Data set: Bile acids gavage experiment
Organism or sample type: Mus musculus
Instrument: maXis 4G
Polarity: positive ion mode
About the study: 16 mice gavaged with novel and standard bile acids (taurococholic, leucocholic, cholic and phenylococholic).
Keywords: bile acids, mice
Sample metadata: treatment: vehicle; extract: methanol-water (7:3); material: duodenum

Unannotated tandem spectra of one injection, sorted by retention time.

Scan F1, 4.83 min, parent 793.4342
m/z	intensità (%)
462.2641	100
463.2665	35
480.2802	48
481.2729	20
498.2849	58
499.2921	17
516.2978	69
517.2950	21
533.3248	68
538.2756	100

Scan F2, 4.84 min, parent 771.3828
m/z	intensità (%)
303.1685	9
337.2491	26
338.2522	6
462.2640	100
463.2696	30
464.2686	8
480.2764	37
481.2802	9
498.2887	21
516.2943	6

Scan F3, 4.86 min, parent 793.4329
m/z	intensità (%)
462.2635	100
463.2734	32
480.2786	54
481.2782	21
498.2859	70
499.2882	24
516.2983	37
533.3350	15
538.2785	100
539.2786	25

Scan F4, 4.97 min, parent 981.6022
m/z	intensità (%)
412.2994	13
430.2923	16
448.3040	12
462.2642	48
466.3126	100
467.3170	27
480.2747	28
481.2790	14
498.2823	20
516.2993	28

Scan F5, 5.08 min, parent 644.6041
m/z	intensità (%)
86.0983	36
136.0749	34
143.0805	73
197.1316	40
213.1593	41
215.1390	87
242.1493	100
243.1338	94
265.1165	38
554.2494	35

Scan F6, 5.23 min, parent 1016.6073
m/z	intensità (%)
464.2778	63
465.2904	32
482.2912	100
498.2879	51
500.2999	55
516.2968	54
517.3313	33
522.2794	32
999.5998	33
1000.6096	27

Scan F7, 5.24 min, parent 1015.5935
m/z	intensità (%)
400.2163	29
462.2602	30
464.2809	100
480.2691	32
482.2900	89
498.2896	42
500.3015	70
516.2990	89
999.5975	55
1000.6109	42

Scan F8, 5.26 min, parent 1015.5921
m/z	intensità (%)
462.2698	35
464.2798	100
465.2864	32
480.2719	36
482.2881	43
483.2952	18
498.2829	28
500.3030	33
520.2723	13
522.2809	18

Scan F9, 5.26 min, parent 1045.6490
m/z	intensità (%)
462.2604	15
464.2790	100
465.2853	24
482.2908	61
504.2765	16
522.2884	38
544.2671	57
545.2792	22
546.2689	19
999.5959	19

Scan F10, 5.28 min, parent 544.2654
m/z	intensità (%)
93.0717	5
167.1209	5
175.1149	8
175.1461	6
184.0718	11
201.1554	6
252.1752	6
413.3078	9
542.2374	10
544.2641	100

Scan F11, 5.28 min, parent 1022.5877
m/z	intensità (%)
464.2823	41
465.2809	22
466.2784	14
482.2909	23
500.3064	13
504.2649	20
520.2703	9
522.2842	100
523.2832	39
524.2825	10

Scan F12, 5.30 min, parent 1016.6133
m/z	intensità (%)
462.2704	28
464.2814	100
465.2849	32
480.2748	21
482.2892	51
483.2928	19
498.2859	19
500.3000	32
522.2853	17
999.5930	11

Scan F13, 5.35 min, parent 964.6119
m/z	intensità (%)
147.0737	10
278.1083	10
464.2823	100
465.2876	34
482.2926	53
483.2943	18
500.3031	36
501.3075	22
502.3004	12
544.2704	10

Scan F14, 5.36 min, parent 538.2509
m/z	intensità (%)
148.0031	100
184.0712	44
464.2799	11
484.2403	9
486.2687	20
502.2301	15
504.2795	20
520.1926	13
520.2359	29
538.2483	97

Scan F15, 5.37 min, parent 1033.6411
m/z	intensità (%)
464.2818	71
465.2791	25
482.2883	48
483.2902	10
500.3047	100
501.3096	30
516.2965	11
522.2833	66
523.2811	15
999.6022	20

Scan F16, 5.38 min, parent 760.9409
m/z	intensità (%)
299.1401	51
353.2265	23
464.2818	33
465.2859	19
475.1698	100
476.1733	32
482.2821	16
500.2964	17
522.2805	28
583.2593	33

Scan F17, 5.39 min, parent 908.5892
m/z	intensità (%)
464.2805	100
465.2839	27
466.2793	8
482.2904	37
483.2941	11
500.3014	47
501.3044	12

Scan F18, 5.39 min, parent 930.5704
m/z	intensità (%)
464.2802	5
465.2841	5
482.2886	5
483.3056	6
500.3078	4
501.3120	6
504.2731	14
522.2830	100
523.2898	27
524.2766	7

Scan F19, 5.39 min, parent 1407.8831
m/z	intensità (%)
426.3250	7
464.2790	17
482.2919	19
500.3033	100
501.3039	33
502.3023	7
908.5917	12
999.6064	98
1000.6054	75
1001.6023	24

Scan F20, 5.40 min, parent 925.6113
m/z	intensità (%)
464.2828	92
465.2830	19
480.2742	14
482.2908	61
483.2876	21
500.3010	100
501.3104	20
522.2819	38
922.0066	54
923.0065	19

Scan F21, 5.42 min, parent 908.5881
m/z	intensità (%)
464.2812	100
465.2834	30
466.2809	9
482.2910	34
483.2974	9
500.3025	50
501.3059	11

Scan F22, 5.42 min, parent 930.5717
m/z	intensità (%)
464.2753	6
465.2863	9
466.2851	7
482.2952	6
500.3014	7
501.3062	9
504.2686	14
522.2831	100
523.2860	31
524.2878	12

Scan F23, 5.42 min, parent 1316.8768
m/z	intensità (%)
464.2894	34
482.2916	17
500.3030	100
501.3025	46
502.2988	18
522.2799	21
544.2527	11
908.5981	19
909.6040	23
910.5938	8

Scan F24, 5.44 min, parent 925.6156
m/z	intensità (%)
462.2663	9
464.2813	37
465.2814	12
482.2918	14
500.3032	26
517.3250	7
522.2786	7
922.0114	100
923.0154	36
924.0277	7

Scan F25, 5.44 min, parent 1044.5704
m/z	intensità (%)
175.1203	36
246.1533	35
317.1932	31
431.2339	26
464.2806	30
482.2853	23
488.2593	100
489.2666	25
544.2717	27
559.2938	35

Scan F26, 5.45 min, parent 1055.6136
m/z	intensità (%)
197.1332	12
317.1992	12
464.2829	33
465.2886	16
482.2970	16
488.2556	12
500.3121	22
522.2819	100
523.2833	21
544.2591	27

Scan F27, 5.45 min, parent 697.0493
m/z	intensità (%)
242.1483	38
243.1331	23
355.2344	17
431.2365	20
484.2753	18
488.2552	100
489.2579	22
559.2943	75
560.2963	18
672.3777	31

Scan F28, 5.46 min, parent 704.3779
m/z	intensità (%)
143.0791	27
197.1293	26
242.1485	63
243.1335	25
484.2759	26
488.2574	79
489.2581	20
559.2947	100
560.2952	20
672.3813	22

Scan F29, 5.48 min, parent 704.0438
m/z	intensità (%)
143.0840	18
242.1484	100
243.1418	26
355.2365	20
431.2359	17
488.2510	60
489.2713	17
559.2888	58
672.3807	35
673.3696	17

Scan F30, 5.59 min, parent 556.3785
m/z	intensità (%)
116.0692	21
158.0926	38
175.1159	51
238.0815	23
255.1053	27
268.2202	31
272.1354	27
475.3405	35
554.2433	29
556.3774	100

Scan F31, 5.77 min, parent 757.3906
m/z	intensità (%)
184.0714	8
299.1377	100
475.1688	42
476.1647	4
583.2605	13
584.2545	8
757.3915	9

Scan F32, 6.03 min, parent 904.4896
m/z	intensità (%)
104.1079	13
431.2138	31
432.2173	5
437.1884	5
490.2879	100
491.2895	20
492.2948	7

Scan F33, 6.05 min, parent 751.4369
m/z	intensità (%)
437.1917	100
438.1932	19
439.1948	11

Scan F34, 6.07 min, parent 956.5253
m/z	intensità (%)
184.0726	35
335.2566	10
458.2633	10
476.2740	14
478.2768	10
481.2286	28
540.3048	100
541.3116	30
542.3212	19
543.3177	10

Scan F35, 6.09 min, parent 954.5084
m/z	intensità (%)
104.1117	24
184.0732	29
335.2504	8
476.2832	22
481.2318	19
482.2323	13
516.3135	10
540.2566	8
540.3035	100
541.3075	20

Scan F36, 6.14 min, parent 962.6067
m/z	intensità (%)
104.1067	27
184.0707	11
474.2566	9
481.2265	18
508.3201	9
516.2928	10
540.3016	100
541.3151	37
542.3218	25
543.3204	8

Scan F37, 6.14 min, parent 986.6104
m/z	intensità (%)
104.1083	22
184.0714	9
494.3232	8
505.2307	9
506.2367	9
518.3208	9
534.3153	8
540.2986	19
564.3054	100
565.3032	41

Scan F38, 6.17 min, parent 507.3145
m/z	intensità (%)
86.0999	11
104.1055	14
148.0071	14
161.1331	10
184.0738	100
308.2172	12
379.2512	30
380.2528	10
462.2932	16
507.3208	22

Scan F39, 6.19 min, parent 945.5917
m/z	intensità (%)
104.1059	6
184.0722	9
452.3094	9
494.3214	100
495.3216	28
496.3335	6
516.2996	18
517.3059	6

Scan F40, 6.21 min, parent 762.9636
m/z	intensità (%)
104.1077	9
184.0736	58
457.2376	9
458.2244	8
494.3206	15
495.3224	6
516.3060	100
517.3083	23
518.3311	8
760.5799	6

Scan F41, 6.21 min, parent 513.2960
m/z	intensità (%)
104.1081	44
146.9810	9
311.2545	5
457.2310	100
458.2328	6

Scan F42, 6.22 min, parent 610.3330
m/z	intensità (%)
135.1009	5
140.0702	5
158.0825	10
176.0902	10
220.0363	11
337.2719	100
338.2782	20
339.2814	5
399.3261	15
400.3285	5

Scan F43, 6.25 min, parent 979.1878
m/z	intensità (%)
337.2724	14
356.1983	10
488.2585	21
489.2526	9
494.3164	13
500.2735	100
501.2715	20
502.2776	10
516.3023	21
559.2950	9

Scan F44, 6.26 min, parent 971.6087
m/z	intensità (%)
104.1093	5
184.0723	10
337.2705	6
494.3218	100
495.3231	23

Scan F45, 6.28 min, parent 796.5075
m/z	intensità (%)
86.0981	5
104.1073	32
184.0726	9
337.2711	7
457.2315	26
458.2296	8
516.3068	100
517.3100	20
518.3120	6
542.3115	5

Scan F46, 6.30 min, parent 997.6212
m/z	intensità (%)
184.0727	69
482.3211	14
520.3383	100
521.3424	27
522.3431	4

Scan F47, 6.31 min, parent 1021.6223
m/z	intensità (%)
184.0719	54
520.3372	100
521.3409	29
522.3428	4
542.3188	6

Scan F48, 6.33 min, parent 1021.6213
m/z	intensità (%)
184.0729	95
185.0760	5
483.2440	4
520.3388	100
521.3420	27
522.3434	6
542.3197	36
543.3262	11
544.3393	64
545.3442	20

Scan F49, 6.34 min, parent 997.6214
m/z	intensità (%)
184.0724	62
520.3374	100
521.3404	28

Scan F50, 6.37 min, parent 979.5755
m/z	intensità (%)
337.2711	23
338.2750	6
361.2714	24
460.2785	13
478.2901	69
479.2929	19
484.2804	15
500.2730	24
502.2895	100
503.2938	27

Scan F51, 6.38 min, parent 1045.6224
m/z	intensità (%)
104.1079	7
184.0724	18
520.3371	100
521.3397	38
522.3436	10
542.3184	14
543.3218	5
544.3364	8
568.3366	8

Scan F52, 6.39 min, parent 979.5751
m/z	intensità (%)
337.2717	20
361.2703	23
362.2717	8
478.2877	61
479.2937	21
484.2790	11
502.2891	100
503.2899	29
504.2994	8
520.3362	18

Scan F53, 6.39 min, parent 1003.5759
m/z	intensità (%)
184.0724	21
361.2704	17
478.2912	31
502.2901	60
503.2940	20
520.3373	92
521.3408	100
522.3437	59
523.3431	14
526.2914	37

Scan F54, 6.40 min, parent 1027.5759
m/z	intensità (%)
104.1080	15
184.0737	19
502.2886	14
520.3375	100
521.3411	72
522.3411	45
523.3448	11
526.2863	19
542.3192	42
543.3212	13

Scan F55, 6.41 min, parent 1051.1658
m/z	intensità (%)
520.3373	100
521.3406	53
522.3477	20
542.3163	49
543.3201	14
544.3362	34
545.3445	24
569.3378	14
1039.6722	25
1040.6738	14

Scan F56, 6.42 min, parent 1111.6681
m/z	intensità (%)
104.1080	18
184.0725	10
542.3199	24
544.3379	100
545.3416	32
568.3374	91
569.3417	34
590.3190	23
1109.6476	10
1111.6748	39

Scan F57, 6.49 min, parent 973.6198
m/z	intensità (%)
184.0732	65
356.1913	8
431.2343	7
488.2573	27
496.3400	100
497.3425	30
518.3196	48
519.3187	10
520.3387	66
521.3459	17

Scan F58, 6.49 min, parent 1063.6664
m/z	intensità (%)
184.0730	76
496.3388	100
497.3379	22
518.3209	33
520.3403	17
542.3195	20
566.3180	13
568.3382	28
570.3448	11
1063.6676	14

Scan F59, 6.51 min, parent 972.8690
m/z	intensità (%)
184.0720	10
356.1926	6
431.2336	5
488.2567	14
496.3374	100
497.3382	21
518.3206	22
519.3252	6
520.3321	13
559.2910	7

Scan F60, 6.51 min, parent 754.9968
m/z	intensità (%)
146.9800	4
184.0728	100
185.0740	5
459.2482	12
460.2542	5
496.3377	97
497.3388	29
518.3200	91
519.3245	25
520.3341	6

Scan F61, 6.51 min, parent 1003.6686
m/z	intensità (%)
184.0733	100
185.0760	13
459.2466	11
496.3365	89
497.3400	34
506.3540	9
508.3360	24
509.3390	9
518.3198	52
519.3267	18

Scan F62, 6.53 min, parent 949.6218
m/z	intensità (%)
184.0724	76
185.0761	5
496.3372	100
497.3411	26

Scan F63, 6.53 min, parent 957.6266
m/z	intensità (%)
184.0728	100
185.0750	10
313.2699	6
454.2920	7
496.3361	73
497.3428	23
518.3208	10

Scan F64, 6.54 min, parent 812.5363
m/z	intensità (%)
146.9814	6
184.0716	9
313.2725	6
459.2431	31
460.2461	9
518.3159	100
519.3207	24
520.3270	4

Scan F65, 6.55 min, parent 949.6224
m/z	intensità (%)
184.0724	75
185.0760	5
496.3377	100
497.3408	28
498.2527	4
498.3401	4

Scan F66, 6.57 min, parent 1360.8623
m/z	intensità (%)
454.2897	70
455.2947	15
907.5767	100
908.5796	46
909.5832	9

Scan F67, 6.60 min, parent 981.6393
m/z	intensità (%)
104.1072	5
496.3383	74
497.3441	28
498.3462	11
518.3230	100
519.3297	32

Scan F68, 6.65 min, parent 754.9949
m/z	intensità (%)
104.1070	16
184.0718	11
459.2454	11
496.3369	91
497.3403	29
498.3458	5
518.3183	100
519.3223	23

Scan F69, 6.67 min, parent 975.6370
m/z	intensità (%)
184.0729	11
496.3383	100
497.3422	25
518.3218	5
522.3571	9

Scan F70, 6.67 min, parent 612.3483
m/z	intensità (%)
122.0602	9
140.0687	14
158.0827	29
176.0921	29
184.0699	12
220.0364	24
294.0724	10
339.2862	100
340.2954	23
540.3093	10

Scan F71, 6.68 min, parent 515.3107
m/z	intensità (%)
104.1076	43
146.9824	8
313.2713	6
459.2462	100
460.2477	5

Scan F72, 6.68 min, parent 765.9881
m/z	intensità (%)
104.1063	17
184.0725	34
459.2474	9
496.3354	46
497.3413	17
518.3184	100
519.3229	30
520.3264	8
522.3495	17
544.3311	11

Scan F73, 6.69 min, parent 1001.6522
m/z	intensità (%)
104.1087	7
184.0728	74
496.3372	21
497.3399	6
518.3184	66
519.3217	24
520.3265	7
522.3514	100
523.3552	28
524.3586	6

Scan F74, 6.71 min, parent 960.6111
m/z	intensità (%)
339.2873	26
340.2906	6
462.2959	17
463.2993	5
480.3065	100
481.3096	26
482.3134	5

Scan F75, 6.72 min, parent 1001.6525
m/z	intensità (%)
104.1075	4
184.0729	16
480.3093	6
518.3198	19
519.3212	6
520.3301	4
522.3533	100
523.3580	28

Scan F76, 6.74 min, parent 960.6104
m/z	intensità (%)
339.2865	34
340.2905	7
462.2961	18
463.2978	5
480.3059	100
481.3094	27
482.3121	5
522.3526	40
523.3543	11

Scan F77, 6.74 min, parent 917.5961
m/z	intensità (%)
339.2873	42
340.2898	10
419.2536	4
438.2955	48
439.2993	12
462.2953	20
463.3001	5
480.3066	100
481.3097	22
482.3130	5

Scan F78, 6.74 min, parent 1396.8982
m/z	intensità (%)
438.2949	13
480.3082	100
481.3121	23
482.3154	5
522.3561	43
523.3593	10
917.6005	8
959.6090	11
960.6174	6

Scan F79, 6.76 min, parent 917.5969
m/z	intensità (%)
339.2893	48
340.3026	13
398.3227	10
419.2546	12
438.2958	49
439.2960	13
462.2937	20
480.3066	100
481.3095	33
482.3560	10

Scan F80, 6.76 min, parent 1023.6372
m/z	intensità (%)
104.1084	21
184.0727	11
485.2659	7
496.3414	11
522.3541	69
523.3527	26
524.3551	9
544.3361	100
545.3380	28
546.3481	7

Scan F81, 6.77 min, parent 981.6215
m/z	intensità (%)
104.1108	10
480.3106	7
485.2708	18
497.3363	7
502.2789	10
503.2947	5
522.3589	18
544.3378	100
545.3367	29
546.3391	7

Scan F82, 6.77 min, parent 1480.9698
m/z	intensità (%)
522.3543	100
523.3564	36
524.3652	5
544.3372	5
1001.6408	14
1002.6631	13
1043.7004	57
1044.7040	48
1045.7257	11
1046.6851	5

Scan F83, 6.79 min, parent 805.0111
m/z	intensità (%)
104.1066	21
485.2651	9
522.3489	9
544.3342	100
545.3376	31
546.3336	5

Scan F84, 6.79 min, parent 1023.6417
m/z	intensità (%)
104.1080	25
184.0718	12
485.2604	6
502.3232	6
522.3531	69
523.3554	26
524.3573	7
544.3335	100
545.3380	30
546.3423	5

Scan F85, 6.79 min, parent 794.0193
m/z	intensità (%)
104.1056	36
184.0710	12
313.2704	9
485.2596	11
498.2816	8
502.3214	18
522.3514	100
523.3566	30
544.3342	93
545.3342	39

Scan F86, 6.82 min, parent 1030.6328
m/z	intensità (%)
522.3516	100
523.3544	22
544.3369	12
545.3355	5

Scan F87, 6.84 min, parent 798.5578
m/z	intensità (%)
86.0969	7
104.1080	35
313.2716	15
443.2515	42
444.2534	24
459.2378	8
499.2815	8
502.3243	100
503.3304	27
504.3367	11

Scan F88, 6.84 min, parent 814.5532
m/z	intensità (%)
104.1086	48
184.0707	51
459.2445	47
460.2456	12
485.2706	11
518.3192	100
519.3239	34
520.2582	26
544.3315	26
545.3384	9

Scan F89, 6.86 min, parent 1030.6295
m/z	intensità (%)
104.1067	5
184.0714	15
337.2711	8
510.3505	5
520.2659	8
522.3549	100
523.3565	33
524.3593	6
544.3430	6
545.3425	7

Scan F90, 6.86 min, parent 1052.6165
m/z	intensità (%)
104.1085	13
184.0730	8
468.3044	8
480.3140	8
522.3525	16
523.3561	5
544.3351	100
545.3329	25
546.3547	6
756.5520	7

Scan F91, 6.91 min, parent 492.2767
m/z	intensità (%)
95.0881	22
98.9865	20
100.0766	15
123.0795	9
155.0096	46
156.0127	13
184.0721	100
194.9986	9
337.2801	8
447.2507	11

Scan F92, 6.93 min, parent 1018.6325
m/z	intensità (%)
104.1095	11
184.0717	14
337.2707	63
338.2715	11
473.2642	10
506.3223	7
510.3532	100
511.3579	37
532.3256	5
553.2442	5

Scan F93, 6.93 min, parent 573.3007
m/z	intensità (%)
104.1069	29
140.0677	8
146.9825	14
155.0113	22
184.0739	31
313.2724	100
314.2739	27
365.3031	7
511.2785	49
512.2820	26

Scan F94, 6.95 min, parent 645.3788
m/z	intensità (%)
140.0705	13
152.0691	21
188.0903	50
206.1009	10
220.0350	10
341.3034	100
342.3076	20
542.3185	8
560.3330	18
561.3406	9

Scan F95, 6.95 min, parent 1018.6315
m/z	intensità (%)
104.1076	12
184.0725	15
229.0472	6
337.2703	100
338.2749	36
339.2719	6
473.2626	16
510.3537	78
511.3552	12
553.2495	6

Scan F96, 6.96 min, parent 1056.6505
m/z	intensità (%)
104.1067	9
280.0923	6
531.2745	6
544.3323	4
546.2694	9
548.3676	100
549.3720	20
550.3730	8
553.2495	10
570.3460	9

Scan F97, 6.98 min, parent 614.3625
m/z	intensità (%)
123.0777	6
140.0733	10
158.0817	19
176.0885	6
220.0334	10
341.3037	100
342.3062	24
437.1902	7
438.3060	6
461.1902	7

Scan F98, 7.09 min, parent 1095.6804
m/z	intensità (%)
194.1040	6
341.3077	8
504.3146	7
524.3639	7
542.3181	9
546.3565	6
560.3342	35
614.3626	100
615.3672	24
616.3957	9

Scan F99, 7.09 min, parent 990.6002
m/z	intensità (%)
313.2724	7
341.3011	100
342.3033	30
463.2181	7
482.3231	34
483.3327	20
504.3041	17
505.3023	7
507.2744	9
546.3458	8

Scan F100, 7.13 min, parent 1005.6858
m/z	intensità (%)
184.0717	57
524.3666	100
525.3716	23
526.3712	4
546.3527	6

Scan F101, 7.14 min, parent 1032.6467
m/z	intensità (%)
184.0733	62
341.3016	6
487.2757	7
504.3061	8
524.3686	58
525.3714	19
546.3462	100
547.3541	48
548.3562	12
549.3527	6

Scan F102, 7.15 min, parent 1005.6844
m/z	intensità (%)
184.0719	63
185.0736	5
482.3176	5
524.3672	100
525.3715	27
526.2850	6
526.3694	4

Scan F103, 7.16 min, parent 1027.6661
m/z	intensità (%)
184.0712	10
487.2696	7
504.3024	6
524.3635	8
525.3751	4
546.3471	100
547.3516	25
548.3587	5

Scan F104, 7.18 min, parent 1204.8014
m/z	intensità (%)
482.3206	100
483.3244	24
484.3277	6
963.6357	35
964.6410	18
965.6436	5

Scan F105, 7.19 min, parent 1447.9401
m/z	intensità (%)
482.3203	100
483.3236	31
484.3272	5
963.6378	25
964.6416	17
965.6477	5

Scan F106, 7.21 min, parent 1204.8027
m/z	intensità (%)
482.3214	100
483.3263	33
484.3200	6
963.6427	44
964.5665	5
964.6331	14
965.6460	6

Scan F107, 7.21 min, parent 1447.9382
m/z	intensità (%)
482.3215	100
483.3246	29
484.3226	6
963.6408	20
964.6453	9

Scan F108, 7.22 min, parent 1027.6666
m/z	intensità (%)
104.1079	7
524.3714	11
546.3532	100
547.3552	24
548.3593	5

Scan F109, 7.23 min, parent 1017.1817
m/z	intensità (%)
104.1101	4
184.0717	6
482.3243	7
504.2935	6
524.3715	100
525.3722	18
546.3560	74
547.3616	23
548.3605	11

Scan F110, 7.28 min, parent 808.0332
m/z	intensità (%)
104.1077	14
487.2771	6
524.3675	5
546.3514	100
547.3546	34
548.3585	6

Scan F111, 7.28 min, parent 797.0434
m/z	intensità (%)
104.1074	21
184.0737	7
487.2801	12
524.3698	85
525.3762	26
526.3794	6
546.3495	100
547.3546	25
548.3585	6

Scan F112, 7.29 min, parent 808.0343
m/z	intensità (%)
104.1067	20
184.0771	5
487.2785	6
524.3677	8
546.3527	100
547.3536	39
548.3622	4

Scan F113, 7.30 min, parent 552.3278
m/z	intensità (%)
104.1078	9
140.0719	12
184.0722	100
185.0730	6
300.0135	6
313.2748	5
506.3588	9
524.3699	21
525.3893	5
550.3895	4

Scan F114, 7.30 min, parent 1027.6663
m/z	intensità (%)
104.1073	15
487.2802	5
524.3691	71
525.3727	9
546.3509	100
547.3503	20

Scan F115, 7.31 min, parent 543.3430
m/z	intensità (%)
104.1077	41
146.9809	6
341.3040	4
487.2767	100
488.2803	11

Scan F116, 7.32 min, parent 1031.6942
m/z	intensità (%)
104.1073	10
184.0706	7
487.2741	8
488.2827	5
524.3695	92
525.3723	24
546.3534	100
547.3557	31
548.3498	5

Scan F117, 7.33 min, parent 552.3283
m/z	intensità (%)
104.1075	38
140.0718	24
141.0722	5
155.0076	6
184.0730	100
185.0819	6
300.0168	6
365.2971	5
524.3717	8
550.3858	32

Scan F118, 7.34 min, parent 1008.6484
m/z	intensità (%)
104.1062	13
184.0724	15
341.3015	9
524.3687	100
525.3731	28
526.3740	7
546.3516	11
